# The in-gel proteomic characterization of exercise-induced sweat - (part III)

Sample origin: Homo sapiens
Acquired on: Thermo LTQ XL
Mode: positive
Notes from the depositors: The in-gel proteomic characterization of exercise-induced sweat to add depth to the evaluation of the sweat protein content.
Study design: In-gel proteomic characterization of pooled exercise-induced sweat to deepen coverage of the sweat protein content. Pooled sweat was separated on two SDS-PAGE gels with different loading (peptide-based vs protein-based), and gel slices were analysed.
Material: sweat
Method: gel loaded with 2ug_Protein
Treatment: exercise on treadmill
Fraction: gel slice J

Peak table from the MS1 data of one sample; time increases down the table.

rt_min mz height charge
29.96 885.417 3.5e5 -
29.96 759.216 2.3e5 -
29.96 488.251 2.0e5 2
29.96 884.583 1.9e5 -
29.96 759.359 1.3e5 -
29.96 530.207 7.7e4 -
29.96 750.863 7.7e4 -
29.96 719.347 6.7e4 -
29.96 572.278 6.0e4 -
29.96 860.719 5.5e4 3
29.96 751.030 5.1e4 -
29.96 608.242 4.3e4 -
29.96 648.326 4.1e4 -
29.96 766.906 3.8e4 -
29.96 473.089 1.4e4 -
30.07 1028.466 5.1e4 -
30.07 573.053 3.3e4 -
30.07 760.404 2.4e4 -
30.20 583.287 7.0e4 -
30.20 471.073 2.3e4 -
30.20 387.979 2.1e4 -
30.34 501.240 3.3e5 -
30.34 574.280 1.4e5 -
30.34 1012.455 9.3e4 -
30.34 702.862 6.2e4 -
30.45 1013.460 4.2e5 2
30.45 738.267 1.6e5 1
30.45 1021.471 3.3e4 -
30.45 706.104 2.8e4 -
30.45 371.100 2.6e4 -
30.45 371.315 1.6e4 -
30.57 747.879 8.8e4 -
30.57 990.450 7.4e4 -
30.57 725.884 5.5e4 2
30.57 870.490 4.0e4 -
30.71 654.554 1.3e5 -
30.71 654.303 1.1e5 -
30.71 669.306 4.4e4 -
30.71 366.138 2.6e4 -
30.85 681.326 1.6e5 -
